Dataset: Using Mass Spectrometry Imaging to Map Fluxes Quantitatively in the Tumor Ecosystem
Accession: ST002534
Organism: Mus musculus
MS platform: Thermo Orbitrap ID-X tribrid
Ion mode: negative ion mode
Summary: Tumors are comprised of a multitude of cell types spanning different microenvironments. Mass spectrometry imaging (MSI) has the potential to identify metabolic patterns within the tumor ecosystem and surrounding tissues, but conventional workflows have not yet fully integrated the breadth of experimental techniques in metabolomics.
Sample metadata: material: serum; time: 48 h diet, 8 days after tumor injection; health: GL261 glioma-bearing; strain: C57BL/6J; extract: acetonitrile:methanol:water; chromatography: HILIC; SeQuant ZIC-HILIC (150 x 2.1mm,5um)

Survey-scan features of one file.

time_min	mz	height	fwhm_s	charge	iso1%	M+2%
0.67	465.305	1.9e6	8	1	21	-
0.67	885.551	6.9e5	6	1	66	82
0.67	888.561	6.6e5	6	1	89	69
0.67	891.572	5.2e5	6	1	85	66
0.67	895.585	3.1e5	8	1	68	69
0.67	557.458	2.1e5	8	1	36	-
0.71	283.264	2.1e7	10	1	19	12
0.71	287.277	1.2e6	8	-	-	-
0.71	294.293	1.0e6	10	-	-	-
0.71	286.265	8.1e5	12	-	-	-
0.71	289.284	7.8e5	10	-	-	-
0.71	297.311	7.4e5	10	-	-	-
0.71	288.272	6.4e5	10	-	-	-
0.71	288.281	6.3e5	10	-	-	-
0.71	299.318	6.0e5	10	1	29	29
0.71	292.286	5.9e5	12	-	-	-
0.71	279.241	5.9e5	12	1	20	-
0.71	295.304	5.4e5	10	-	-	-
0.71	329.249	5.2e5	12	1	25	26
0.71	291.291	5.0e5	10	3	37	-
0.71	291.124	4.8e5	8	2	39	-
0.71	290.287	4.7e5	10	-	-	-
0.71	255.240	4.4e5	8	1	20	-
0.71	296.308	4.2e5	10	-	-	-
0.71	293.298	4.1e5	10	-	-	-
0.71	307.264	4.0e5	10	1	17	15
0.71	281.258	3.9e5	12	1	30	-
0.71	298.315	3.9e5	10	-	-	-
0.71	269.249	3.7e5	10	1	24	12
0.71	294.301	3.6e5	10	-	-	-
0.71	281.256	3.4e5	10	1	20	-
0.71	894.582	3.2e5	8	-	-	-
0.71	309.280	3.1e5	10	1	19	17
0.71	292.294	2.9e5	10	-	-	-
0.71	899.599	2.0e5	8	-	-	-
0.71	260.241	1.9e5	8	-	-	-
0.71	261.244	1.7e5	12	-	-	-
0.74	279.234	1.0e8	12	1	20	-
0.74	281.249	6.5e7	12	1	21	7
0.74	255.234	5.9e7	12	1	20	11
0.74	253.218	2.0e7	10	1	15	1
0.74	303.234	1.5e7	12	1	19	8
0.74	277.218	1.4e7	10	1	13	1
0.74	327.234	1.3e7	12	1	22	7
0.74	269.281	6.0e6	12	1	28	-
0.74	259.247	5.9e6	12	-	-	-
0.74	267.274	5.9e6	12	-	-	-
0.74	261.254	4.2e6	12	-	-	-
0.74	265.267	4.1e6	8	-	-	-
0.74	268.277	3.8e6	8	-	-	-
0.74	258.243	3.3e6	8	-	-	-
0.74	227.202	3.2e6	10	1	8	5
0.74	260.250	3.2e6	10	-	-	-
0.74	266.270	3.1e6	10	-	-	-
0.74	263.260	3.1e6	10	-	-	-
0.74	319.229	2.6e6	10	1	14	4
0.74	271.287	2.3e6	8	-	-	-
0.74	264.264	2.1e6	10	-	-	-
0.74	262.257	2.0e6	12	-	-	-
0.74	301.218	1.9e6	10	1	17	12
0.74	295.296	1.8e6	10	-	-	-
0.74	293.289	1.4e6	10	-	-	-
0.74	297.303	1.3e6	10	1	23	25
0.74	287.269	1.2e6	10	-	-	-
0.74	237.150	1.1e6	10	1	10	-
0.74	305.249	1.0e6	10	1	18	20
0.74	296.299	8.6e5	10	-	-	-
0.74	267.265	7.8e5	10	1	26	-
0.74	291.282	7.2e5	12	-	-	-
0.74	265.258	6.9e5	10	-	-	-
0.74	289.276	6.4e5	12	-	-	-
0.74	290.279	5.1e5	10	-	-	-
0.74	225.186	3.8e5	10	1	13	-
0.74	264.254	3.7e5	10	-	-	-
0.74	251.202	3.2e5	10	1	14	-
0.74	241.217	2.9e5	10	1	9	-
0.74	239.165	2.7e5	10	1	12	-
0.74	223.170	2.3e5	12	-	-	-
0.74	69.809	2.1e5	12	-	-	-
0.74	559.474	2.0e5	14	1	44	-
0.74	221.154	1.7e5	12	1	17	-
0.74	306.252	1.7e5	12	-	-	-
0.74	236.105	1.7e5	10	-	-	-
0.74	231.215	1.6e5	10	-	-	-
0.74	239.242	1.5e5	10	-	-	-
0.77	293.176	3.1e6	8	1	9	-
0.77	193.123	3.2e5	10	-	-	-
0.77	183.139	2.5e5	10	-	-	-
0.77	195.139	2.1e5	8	-	-	-
0.77	199.170	2.1e5	10	-	-	-
0.77	239.059	2.1e5	10	-	-	-
0.77	165.041	1.8e5	12	-	-	-
0.77	237.235	1.8e5	10	-	-	-
0.77	279.248	1.8e5	12	1	21	-
0.77	561.489	1.6e5	10	1	59	-
0.77	271.228	1.6e5	10	-	-	-
0.77	241.181	1.5e5	14	-	-	-
0.77	223.028	1.5e5	10	-	-	-
0.77	396.218	1.5e5	10	-	-	-
0.80	199.007	3.2e6	10	1	2	1
0.80	339.234	2.9e6	10	1	13	2
0.80	165.092	1.4e6	10	1	6	-
0.80	171.139	1.2e6	8	1	6	-
0.80	169.123	7.5e5	8	-	-	-
0.80	158.127	3.4e5	8	-	-	-
0.80	821.566	2.0e5	10	1	67	54
0.80	818.557	2.0e5	12	1	62	64
0.80	253.145	1.9e5	10	-	-	-
0.80	849.598	1.7e5	10	1	71	33
0.80	846.587	1.6e5	12	1	73	68
0.83	143.108	1.7e6	8	1	3	-
0.83	119.050	2.7e5	10	-	-	-
0.83	198.113	2.1e5	8	-	-	-
0.83	187.007	1.8e5	10	-	-	-
0.83	159.103	1.7e5	8	-	-	-
0.87	129.056	5.2e6	6	1	6	-
0.87	391.285	1.6e5	12	1	26	-
0.90	112.986	4.2e6	10	-	-	-
0.90	68.996	3.2e5	10	-	-	-
0.90	79.957	1.9e5	8	-	-	-
0.93	172.992	1.7e7	12	1	6	3
0.93	129.056	7.0e6	8	1	4	-
0.93	93.035	2.5e6	10	1	2	-
0.93	149.061	6.1e5	8	-	-	-
0.93	115.076	4.4e5	8	-	-	-
0.96	584.356	1.1e6	14	1	35	-
0.96	604.326	6.7e5	14	1	53	-
0.96	135.971	6.6e5	12	-	-	-
0.96	607.336	5.1e5	14	1	32	14
0.96	631.336	3.9e5	12	1	40	23
0.96	206.082	3.8e5	6	-	-	-
0.96	586.363	3.7e5	14	-	-	-
0.96	628.326	3.7e5	12	-	-	-
0.96	589.373	3.3e5	14	-	-	-
0.96	590.377	2.5e5	14	-	-	-
0.96	629.329	2.5e5	14	-	-	-
0.96	606.333	2.4e5	14	-	-	-
0.96	78.959	2.4e5	8	-	-	-
0.96	630.333	2.3e5	12	-	-	-
0.96	476.278	2.2e5	12	1	35	16
0.96	591.380	2.2e5	14	-	-	-
0.96	172.995	1.9e5	10	-	-	-
0.96	592.383	1.8e5	14	-	-	-
0.96	172.996	1.6e5	12	-	-	-
0.96	593.387	1.5e5	14	-	-	-
1.00	580.326	4.5e6	12	1	50	27
1.00	583.337	3.6e6	12	1	16	-
1.00	115.040	2.7e6	8	-	-	-
1.00	559.336	2.5e6	12	1	50	-
1.00	556.326	2.5e6	12	1	45	-
1.00	558.332	1.2e6	12	-	-	-
1.00	561.343	1.2e6	12	-	-	-
1.00	563.349	9.6e5	12	-	-	-
1.00	562.346	9.0e5	12	-	-	-
1.00	587.367	8.1e5	14	1	54	-
1.00	564.352	7.2e5	10	-	-	-
1.00	565.356	5.8e5	12	-	-	-
1.00	172.098	5.0e5	8	1	8	12
1.00	568.366	4.3e5	12	-	-	-
1.00	566.359	4.3e5	12	-	-	-
1.00	570.373	4.0e5	12	-	-	-
1.00	567.362	3.7e5	12	-	-	-
1.00	569.369	3.4e5	12	-	-	-
1.00	571.376	3.2e5	12	-	-	-
1.00	578.346	2.9e5	12	1	54	20
1.00	572.379	2.8e5	12	-	-	-
1.00	345.207	2.5e5	10	1	18	-
1.00	433.236	2.3e5	12	1	34	24
1.00	573.382	2.0e5	12	1	44	-
1.00	554.347	1.8e5	10	1	42	47
1.00	581.356	1.7e5	12	-	-	-
1.00	500.278	1.5e5	12	1	47	-
1.03	115.040	3.4e6	14	-	-	-
1.03	94.981	1.1e6	8	-	-	-
1.03	131.071	5.5e5	10	-	-	-
1.03	76.970	5.4e5	22	-	-	-
1.03	407.280	3.8e5	10	1	20	-
1.03	101.061	3.0e5	8	-	-	-
1.03	162.982	1.6e5	34	-	-	-
1.03	557.356	1.5e5	12	1	59	-
1.06	251.129	1.4e6	12	-	-	-
1.06	103.040	1.0e6	8	-	-	-
1.06	146.908	3.4e5	8	-	-	-
1.06	91.022	3.3e5	12	-	-	-
1.06	121.029	2.2e5	8	-	-	-
1.06	130.931	1.5e5	12	-	-	-
1.09	123.902	5.9e5	8	-	-	-
1.09	125.900	3.7e5	8	-	-	-
1.09	87.009	2.2e5	8	-	-	-
1.09	114.936	2.1e5	8	-	-	-
1.09	214.833	1.6e5	6	-	-	-
1.13	89.025	1.5e6	8	-	-	-
1.16	92.034	4.1e6	6	-	-	-
1.20	76.970	3.5e5	14	-	-	-
1.23	91.031	6.3e5	10	-	-	-
1.26	94.981	1.4e6	18	-	-	-
1.26	75.009	7.4e5	10	-	-	-
1.26	90.028	5.1e5	12	-	-	-
1.30	135.971	8.8e5	6	-	-	-
1.40	92.034	3.9e6	17	-	-	-
1.40	91.031	7.3e5	14	-	-	-
1.44	89.025	1.7e6	21	-	-	-
1.44	75.009	7.3e5	12	1	1	-
1.47	94.981	1.8e6	18	-	-	-
1.47	135.971	1.8e6	20	-	-	-
1.47	256.237	2.7e5	21	-	-	-
1.50	90.028	1.0e6	16	-	-	-
1.50	178.881	1.7e5	12	-	-	-
1.50	227.202	1.6e5	18	1	5	-
1.54	91.022	3.8e5	10	-	-	-
1.57	92.034	8.4e6	14	1	0	-
1.57	91.031	1.6e6	10	-	-	-
1.57	76.970	1.1e6	36	-	-	-
1.61	92.035	8.5e6	10	1	0	-
1.61	94.981	1.8e6	22	-	-	-
1.61	90.028	1.7e6	18	-	-	-
1.67	135.971	2.5e6	20	1	0	2
1.67	112.986	4.7e5	16	-	-	-
1.67	584.357	3.5e5	18	1	30	-
1.67	162.983	2.0e5	20	-	-	-
1.67	604.327	1.5e5	16	1	51	-
1.71	580.327	1.7e6	14	1	48	23
1.71	583.338	1.4e6	12	1	18	5
1.71	587.367	2.9e5	16	1	49	-
1.74	559.337	1.4e6	10	1	54	-
1.74	556.327	1.3e6	12	1	44	-
1.74	561.344	5.7e5	10	-	-	-
1.74	558.334	5.6e5	10	-	-	-
1.74	83.025	5.4e5	10	-	-	-
1.74	562.347	5.0e5	10	-	-	-
1.74	563.350	4.6e5	12	-	-	-
1.74	112.986	4.2e5	12	-	-	-
1.74	564.354	3.4e5	10	-	-	-
1.74	565.357	3.1e5	12	-	-	-
1.74	87.009	2.2e5	14	-	-	-
1.74	566.360	2.1e5	12	-	-	-
1.74	567.364	1.9e5	12	-	-	-
1.74	568.367	1.9e5	12	-	-	-
1.74	570.374	1.8e5	12	-	-	-
1.74	569.370	1.8e5	12	-	-	-
1.74	571.377	1.8e5	10	-	-	-
1.74	476.279	1.8e5	10	1	31	13
1.74	572.380	1.5e5	10	-	-	-
1.77	407.282	1.7e5	8	1	20	-
1.80	212.004	2.3e7	10	1	8	-
1.80	90.019	1.6e7	8	-	-	-
1.80	92.035	1.5e7	16	1	0	-
1.80	202.052	1.4e7	8	-	-	-
1.80	89.025	4.7e6	22	1	1	1
1.80	89.016	2.9e6	8	1	2	-
1.80	103.041	2.6e6	16	1	2	3
1.80	85.030	5.3e5	6	-	-	-
1.84	261.045	7.6e5	6	1	3	-
1.84	135.972	5.3e5	14	-	-	-
1.87	92.035	3.6e7	18	1	0	-
1.87	91.032	6.6e6	10	-	-	-
1.87	90.028	6.4e6	10	1	0	-
1.87	126.906	1.5e6	8	-	-	-
1.87	90.020	8.8e5	10	-	-	-
1.87	192.059	1.6e5	8	-	-	-
1.90	218.105	8.9e5	12	1	2	-
1.90	166.019	1.4e5	12	1	10	24
2.01	76.971	1.9e5	12	-	-	-
2.07	90.028	3.8e6	8	1	1	13
2.07	189.057	3.9e5	14	1	10	22
2.07	189.050	2.9e5	16	-	-	-
2.11	92.035	5.4e7	10	1	0	-
2.11	193.063	3.1e6	18	-	-	-
2.11	190.053	2.5e6	18	-	-	-
2.11	191.057	1.2e6	18	-	-	-
2.11	192.060	1.1e6	18	1	2	-
2.11	94.981	8.8e5	12	-	-	-
2.11	192.066	4.7e5	14	1	1	-
2.11	89.027	2.1e5	10	1	8	26
2.11	188.046	1.6e5	18	-	-	-
2.14	92.035	6.3e7	8	1	0	-
2.14	89.025	1.9e7	10	1	0	1
2.14	91.032	1.2e7	10	1	2	-
2.14	90.028	1.1e7	8	1	0	13
2.21	181.052	6.9e5	8	1	2	-
2.24	89.025	4.4e6	12	-	-	-
2.24	91.032	2.7e6	8	-	-	-
2.24	90.028	2.5e6	12	-	-	-
2.24	76.970	3.7e5	10	-	-	-
2.28	91.032	1.3e6	6	-	-	-
2.28	103.040	7.3e5	8	-	-	-
2.31	135.971	7.7e5	17	-	-	-
2.35	89.024	1.4e6	11	-	-	-
2.35	90.027	7.3e5	11	-	-	-
2.38	135.970	7.6e5	11	-	-	-
2.38	91.030	6.7e5	19	-	-	-
2.38	172.957	2.7e5	21	-	-	-
2.42	94.981	1.7e6	13	-	-	-
2.42	154.948	3.2e5	21	-	-	-
2.45	92.034	4.1e6	19	-	-	-
2.45	91.031	6.1e5	13	1	7	-
2.45	90.028	5.7e5	13	1	1	8
2.45	172.959	3.1e5	38	-	-	-
2.45	256.237	2.0e5	21	-	-	-
2.45	91.023	1.7e5	6	-	-	-
2.49	89.024	1.0e6	9	-	-	-
2.52	94.981	1.9e6	9	-	-	-
2.52	89.025	8.9e5	6	-	-	-
2.52	76.970	6.4e5	13	-	-	-
2.52	91.022	2.0e5	9	-	-	-
2.59	92.035	2.0e6	13	-	-	-
2.59	94.981	1.7e6	9	-	-	-
2.59	135.972	8.0e5	9	-	-	-
2.59	89.025	7.6e5	9	-	-	-
2.59	76.970	5.8e5	9	-	-	-
2.59	91.031	3.6e5	9	1	8	-
2.59	90.028	3.4e5	9	1	2	13
2.59	91.023	1.6e5	9	-	-	-
2.67	92.035	1.8e6	26	-	-	-
2.67	89.025	7.1e5	26	-	-	-
2.67	76.970	6.2e5	26	-	-	-
2.67	90.028	3.2e5	26	-	-	-
2.67	91.023	1.8e5	9	-	-	-
2.74	128.036	3.7e5	26	-	-	-
2.77	130.043	1.7e5	26	-	-	-
2.77	112.052	1.5e5	6	1	2	-
2.81	124.992	9.5e5	17	1	1	1
2.81	91.023	1.6e5	9	-	-	-
2.81	79.958	1.5e5	21	-	-	-
2.84	94.981	1.8e6	19	-	-	-
2.84	112.052	1.6e5	9	1	2	-
2.88	76.970	6.0e5	11	-	-	-
2.91	124.992	7.4e5	11	-	-	-
2.95	94.981	1.8e6	9	-	-	-
2.95	135.972	8.6e5	26	1	0	2
2.95	256.237	2.0e5	86	1	4	-
2.99	91.022	1.7e5	36	-	-	-
3.02	94.981	1.7e6	9	-	-	-
3.02	92.035	1.1e6	9	-	-	-
3.02	135.972	8.4e5	9	-	-	-
3.02	76.970	6.1e5	9	-	-	-
3.02	89.025	5.2e5	9	-	-	-
3.02	124.992	3.4e5	6	-	-	-
3.02	172.959	2.0e5	15	-	-	-
3.02	91.032	2.0e5	17	-	-	-
3.02	112.986	1.6e5	11	-	-	-
3.09	94.981	1.6e6	23	-	-	-
3.09	80.917	1.1e6	8	-	-	-
3.09	92.035	1.0e6	13	-	-	-
3.09	135.971	8.2e5	15	-	-	-
3.09	76.970	5.8e5	13	-	-	-
3.09	89.025	4.6e5	13	-	-	-
3.13	243.063	2.7e5	15	1	2	2
3.16	80.917	2.7e6	8	-	-	-
3.16	78.919	2.3e6	8	-	-	-
3.20	135.031	1.9e6	8	-	-	-
3.20	140.919	4.6e5	8	-	-	-
3.20	322.990	3.9e5	13	1	5	97
3.23	94.980	9.9e5	10	-	-	-
3.23	92.034	6.1e5	10	-	-	-
3.23	142.917	5.1e5	17	-	-	-
3.23	76.970	3.4e5	15	-	-	-
3.23	89.024	2.9e5	15	-	-	-
3.27	80.917	3.2e6	13	-	-	-
3.27	78.919	2.7e6	13	-	-	-
3.27	92.026	1.8e5	15	-	-	-
3.30	135.032	1.9e6	8	1	9	1
3.30	142.918	4.9e5	15	-	-	-
3.30	140.920	4.6e5	10	-	-	-
3.34	254.883	2.4e5	10	-	-	-
3.34	252.885	2.3e5	19	-	-	-
3.37	199.093	1.4e6	8	-	-	-
3.37	259.114	2.5e5	6	-	-	-
3.41	80.917	2.4e6	8	-	-	-
3.41	78.919	2.2e6	10	-	-	-
3.41	94.981	1.3e6	8	-	-	-
3.41	135.972	7.5e5	13	-	-	-
3.41	92.035	6.9e5	10	-	-	-
3.41	135.032	6.6e5	13	-	-	-
3.41	76.970	5.4e5	15	-	-	-
3.41	89.025	3.4e5	15	-	-	-
3.44	281.017	2.7e5	15	-	-	-
3.44	279.020	2.6e5	8	-	-	-
3.48	199.093	2.7e6	12	1	0	-
3.48	80.917	2.5e6	15	-	-	-
3.48	78.919	2.1e6	15	-	-	-
3.48	135.972	7.7e5	19	-	-	-
3.48	259.114	5.4e5	15	1	1	1
3.48	193.073	2.4e5	15	1	2	-
3.48	154.948	1.6e5	23	1	2	-
3.58	94.981	1.5e6	8	-	-	-
3.58	76.970	5.5e5	17	-	-	-
3.61	164.072	1.9e6	15	1	9	-
3.65	94.981	1.4e6	15	-	-	-
3.72	92.035	7.0e5	17	-	-	-
3.72	135.972	6.4e5	13	-	-	-
3.76	80.917	1.3e6	13	-	-	-
3.76	78.919	1.1e6	13	-	-	-
3.76	76.970	4.9e5	11	-	-	-
3.83	94.981	1.3e6	11	-	-	-
3.83	92.035	6.1e5	11	-	-	-
3.83	80.917	6.1e5	13	-	-	-
3.83	78.919	5.6e5	8	-	-	-
3.83	76.971	4.7e5	8	-	-	-
3.83	89.025	3.2e5	13	-	-	-
